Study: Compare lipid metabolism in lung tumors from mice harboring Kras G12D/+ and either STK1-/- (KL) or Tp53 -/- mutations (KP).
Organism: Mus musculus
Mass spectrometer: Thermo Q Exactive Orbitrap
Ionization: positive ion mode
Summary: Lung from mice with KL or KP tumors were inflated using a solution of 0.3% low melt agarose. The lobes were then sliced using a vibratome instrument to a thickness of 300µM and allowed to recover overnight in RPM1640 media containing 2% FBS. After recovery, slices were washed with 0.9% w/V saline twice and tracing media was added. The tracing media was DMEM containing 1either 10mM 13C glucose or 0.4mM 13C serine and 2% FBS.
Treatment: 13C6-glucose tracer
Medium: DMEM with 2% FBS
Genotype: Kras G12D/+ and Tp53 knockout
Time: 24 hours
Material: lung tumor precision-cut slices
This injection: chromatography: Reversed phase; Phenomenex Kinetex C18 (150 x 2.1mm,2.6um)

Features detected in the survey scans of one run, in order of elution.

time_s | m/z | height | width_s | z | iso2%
759 | 894.754 | 1.4e6 | 18 | 1 | -
759 | 885.774 | 1.2e6 | 19 | - | -
759 | 1492.204 | 1.1e6 | 5 | 1 | 54
759 | 1523.121 | 1.0e6 | 11 | - | -
759 | 862.822 | 7.0e5 | 7 | - | -
759 | 756.634 | 4.4e6 | 6 | 1 | -
759 | 573.487 | 2.7e6 | 8 | - | -
759 | 848.616 | 2.1e6 | 7 | 1 | -
759 | 835.669 | 1.2e6 | 7 | - | -
759 | 775.586 | 1.1e6 | 3 | - | -
759 | 764.660 | 8.7e5 | 3 | - | -
759 | 1450.153 | 8.4e5 | 5 | - | -
759 | 629.550 | 8.2e5 | 7 | - | -
760 | 611.535 | 5.0e6 | 6 | - | -
760 | 609.528 | 2.5e6 | 6 | 1 | -
760 | 576.497 | 2.0e6 | 6 | - | -
760 | 1478.095 | 1.9e6 | 5 | 1 | -
760 | 563.540 | 1.5e6 | 5 | - | -
760 | 907.794 | 1.3e6 | 17 | - | -
760 | 1546.119 | 1.2e6 | 4 | 1 | -
760 | 825.660 | 1.1e6 | 5 | - | -
760 | 894.836 | 7.9e5 | 17 | - | -
760 | 823.653 | 6.9e5 | 3 | - | -
760 | 849.764 | 7.4e6 | 16 | - | -
760 | 707.569 | 5.4e6 | 6 | 1 | -
760 | 1342.927 | 4.0e6 | 4 | 1 | 56
760 | 862.632 | 3.4e6 | 14 | 1 | 43
760 | 865.642 | 2.2e6 | 13 | 1 | 50
760 | 685.435 | 1.7e6 | 4 | 1 | -
760 | 607.391 | 1.4e6 | 5 | - | -
760 | 824.657 | 1.1e6 | 4 | - | -
760 | 827.666 | 1.1e6 | 6 | 1 | -
760 | 1474.110 | 1.0e6 | 8 | - | -
760 | 826.662 | 1.0e6 | 4 | - | -
760 | 754.632 | 9.1e5 | 5 | - | -
760 | 790.575 | 7.9e5 | 9 | - | -
760 | 551.503 | 7.0e5 | 11 | - | -
761 | 1108.772 | 1.5e6 | 5 | 1 | -
761 | 574.491 | 1.2e6 | 8 | - | -
761 | 1583.217 | 1.1e6 | 11 | 1 | -
761 | 1588.167 | 8.4e5 | 5 | 1 | 65
761 | 1542.219 | 7.9e5 | 5 | 1 | -
761 | 723.510 | 7.5e5 | 5 | - | -
761 | 758.588 | 2.9e6 | 5 | - | -
761 | 1549.189 | 7.9e5 | 10 | - | -
762 | 1509.202 | 3.5e6 | 7 | 1 | 70
762 | 798.540 | 2.2e6 | 6 | 1 | -
762 | 1508.198 | 1.9e6 | 5 | - | -
762 | 884.770 | 1.9e6 | 17 | - | -
762 | 1552.110 | 1.2e6 | 5 | 1 | 50
762 | 524.540 | 1.0e6 | 4 | - | -
762 | 1325.868 | 9.2e5 | 5 | - | -
762 | 837.547 | 7.2e5 | 5 | - | -
762 | 635.535 | 3.0e6 | 12 | 1 | -
762 | 1558.213 | 1.8e6 | 13 | - | -
762 | 1577.219 | 1.3e6 | 5 | - | -
762 | 781.619 | 1.1e6 | 5 | - | -
762 | 1501.176 | 8.8e5 | 4 | - | -
762 | 647.503 | 7.4e5 | 5 | - | -
762 | 876.765 | 7.2e5 | 5 | - | -
762 | 709.575 | 7.0e5 | 5 | - | -
763 | 1538.152 | 2.1e6 | 4 | 1 | -
763 | 665.514 | 2.0e6 | 5 | 1 | -
763 | 668.523 | 1.8e6 | 3 | 1 | -
763 | 1483.182 | 1.8e6 | 6 | 1 | 47
763 | 1561.228 | 1.4e6 | 17 | - | -
763 | 1496.162 | 1.3e6 | 6 | - | -
763 | 775.645 | 6.0e6 | 6 | - | -
763 | 824.616 | 5.5e6 | 7 | 1 | -
763 | 723.564 | 5.4e6 | 5 | 1 | -
763 | 771.630 | 4.3e6 | 7 | 1 | 102
763 | 770.626 | 4.2e6 | 6 | - | -
763 | 779.657 | 3.6e6 | 7 | 1 | -
763 | 1541.168 | 2.3e6 | 9 | - | -
763 | 1528.111 | 2.0e6 | 6 | 1 | -
763 | 1134.788 | 1.9e6 | 6 | 1 | -
763 | 822.629 | 1.9e6 | 3 | - | -
763 | 787.683 | 1.8e6 | 6 | - | -
763 | 1574.209 | 1.4e6 | 5 | 1 | -
763 | 827.626 | 1.3e6 | 12 | - | -
763 | 1466.146 | 1.2e6 | 5 | 1 | -
763 | 1498.160 | 1.1e6 | 12 | 1 | -
763 | 1464.137 | 8.2e5 | 6 | - | -
763 | 1564.167 | 7.8e5 | 8 | - | -
763 | 797.718 | 7.3e5 | 5 | - | -
764 | 1556.199 | 2.5e6 | 5 | 1 | -
764 | 793.703 | 1.6e6 | 4 | - | -
764 | 624.236 | 8.7e5 | 4 | - | -
765 | 774.641 | 4.9e6 | 6 | - | -
765 | 789.690 | 1.8e6 | 6 | 1 | 83
765 | 786.680 | 1.1e6 | 5 | - | -
765 | 1579.225 | 7.7e5 | 5 | - | -
765 | 1527.204 | 7.4e6 | 6 | 1 | 52
765 | 1524.195 | 6.5e6 | 5 | 1 | 61
765 | 1514.152 | 5.6e6 | 5 | 1 | 60
765 | 777.651 | 4.9e6 | 7 | 1 | -
765 | 1559.214 | 2.5e6 | 6 | 1 | -
765 | 1497.164 | 1.3e6 | 8 | - | -
765 | 802.574 | 1.1e6 | 7 | 1 | -
765 | 784.674 | 1.0e6 | 6 | - | -
765 | 788.687 | 9.0e5 | 5 | - | -
765 | 1565.169 | 7.5e5 | 9 | - | -
766 | 1504.110 | 6.8e6 | 5 | 1 | 56
766 | 784.583 | 5.7e6 | 7 | - | -
766 | 774.540 | 5.6e6 | 7 | 1 | -
766 | 776.647 | 5.2e6 | 6 | - | -
766 | 1517.163 | 5.0e6 | 5 | 1 | 55
766 | 820.586 | 2.4e6 | 7 | 1 | -
766 | 781.664 | 2.4e6 | 6 | 1 | 54
766 | 893.833 | 1.3e6 | 18 | - | -
766 | 936.750 | 1.0e6 | 8 | - | -
766 | 1500.172 | 9.3e5 | 10 | - | -
766 | 1521.109 | 9.2e5 | 13 | 1 | -
766 | 1471.134 | 8.4e5 | 14 | - | -
766 | 1546.164 | 8.2e5 | 7 | - | -
766 | 1492.159 | 8.1e5 | 3 | 1 | 96
766 | 1582.215 | 7.8e5 | 4 | - | -
766 | 781.583 | 5.6e6 | 7 | 1 | 20
766 | 1480.111 | 1.9e6 | 10 | 1 | 60
766 | 1530.123 | 1.7e6 | 4 | 1 | 38
766 | 800.556 | 1.3e6 | 5 | - | -
766 | 1476.077 | 7.7e5 | 4 | 1 | -
767 | 1548.181 | 7.9e5 | 10 | - | -
767 | 531.499 | 7.0e5 | 4 | - | -
767 | 561.519 | 6.3e6 | 5 | 1 | 14
767 | 641.514 | 1.9e6 | 5 | 1 | -
767 | 548.556 | 1.6e6 | 5 | - | -
767 | 571.553 | 1.2e6 | 4 | - | -
767 | 858.754 | 1.2e6 | 5 | - | -
767 | 529.492 | 1.1e6 | 4 | - | -
767 | 690.543 | 8.5e5 | 14 | - | -
768 | 733.594 | 4.9e6 | 12 | - | -
768 | 644.524 | 2.5e6 | 5 | 1 | -
768 | 536.515 | 2.5e6 | 5 | - | -
768 | 538.522 | 2.5e6 | 5 | - | -
768 | 532.502 | 1.5e6 | 5 | - | -
768 | 845.655 | 1.4e6 | 11 | - | -
768 | 540.529 | 1.4e6 | 4 | - | -
768 | 1508.131 | 1.2e6 | 5 | 1 | -
768 | 544.542 | 1.2e6 | 6 | - | -
768 | 542.536 | 1.2e6 | 5 | - | -
768 | 623.503 | 1.0e6 | 6 | - | -
768 | 533.505 | 9.6e5 | 6 | - | -
768 | 626.513 | 9.6e5 | 5 | - | -
768 | 870.622 | 9.4e5 | 20 | - | -
768 | 541.483 | 9.3e5 | 5 | - | -
768 | 541.532 | 8.1e5 | 4 | - | -
768 | 567.539 | 7.6e5 | 4 | - | -
768 | 552.569 | 7.2e5 | 3 | - | -
768 | 950.780 | 6.8e5 | 4 | - | -
768 | 563.465 | 6.8e5 | 3 | - | -
768 | 842.645 | 7.3e6 | 13 | 1 | -
768 | 534.509 | 2.6e6 | 4 | 1 | -
768 | 851.709 | 2.6e6 | 17 | 1 | -
768 | 926.728 | 2.5e6 | 5 | - | -
768 | 780.590 | 2.0e6 | 3 | - | -
768 | 546.549 | 1.7e6 | 5 | 1 | -
768 | 825.646 | 1.6e6 | 7 | - | -
768 | 537.519 | 1.4e6 | 4 | - | -
768 | 716.595 | 1.4e6 | 6 | - | -
768 | 530.495 | 1.2e6 | 4 | - | -
768 | 550.563 | 1.1e6 | 4 | - | -
768 | 569.546 | 1.1e6 | 4 | - | -
768 | 1483.128 | 1.1e6 | 7 | 1 | -
768 | 573.559 | 1.0e6 | 5 | - | -
768 | 639.557 | 8.1e5 | 6 | - | -
768 | 810.745 | 8.0e5 | 34 | - | -
768 | 598.604 | 8.0e5 | 5 | - | -
768 | 544.493 | 7.4e5 | 5 | - | -
768 | 543.539 | 7.1e5 | 4 | - | -
769 | 1540.164 | 1.8e6 | 11 | - | -
769 | 1553.219 | 2.7e6 | 6 | 1 | -
769 | 807.635 | 1.3e6 | 5 | - | -
769 | 696.613 | 1.0e6 | 4 | - | -
769 | 613.555 | 9.4e5 | 5 | 1 | -
769 | 697.617 | 7.4e5 | 3 | - | -
770 | 1550.209 | 2.4e6 | 7 | 1 | 64
770 | 1498.119 | 2.4e6 | 4 | 1 | -
770 | 951.820 | 1.5e6 | 21 | - | -
770 | 520.472 | 1.2e6 | 4 | - | -
770 | 545.546 | 7.4e5 | 6 | - | -
770 | 789.665 | 5.4e6 | 4 | 1 | -
770 | 697.365 | 4.7e6 | 5 | 1 | -
770 | 734.605 | 4.3e6 | 7 | 1 | 18
770 | 800.656 | 3.7e6 | 6 | - | -
770 | 1542.181 | 2.7e6 | 4 | 1 | 52
770 | 599.503 | 2.6e6 | 6 | - | -
770 | 807.680 | 1.5e6 | 7 | - | -
770 | 1585.233 | 1.1e6 | 9 | - | -
770 | 1588.247 | 1.0e6 | 5 | - | -
770 | 532.439 | 8.6e5 | 4 | - | -
770 | 1474.119 | 8.3e5 | 5 | 1 | -
770 | 826.650 | 7.2e5 | 9 | - | -
771 | 605.550 | 4.1e6 | 7 | 1 | -
771 | 813.609 | 3.1e6 | 10 | - | -
771 | 802.662 | 2.9e6 | 7 | - | -
771 | 1492.130 | 2.6e6 | 5 | 1 | 63
771 | 617.514 | 2.3e6 | 6 | 1 | -
771 | 844.652 | 2.0e6 | 12 | - | -
771 | 1555.225 | 1.7e6 | 8 | 1 | -
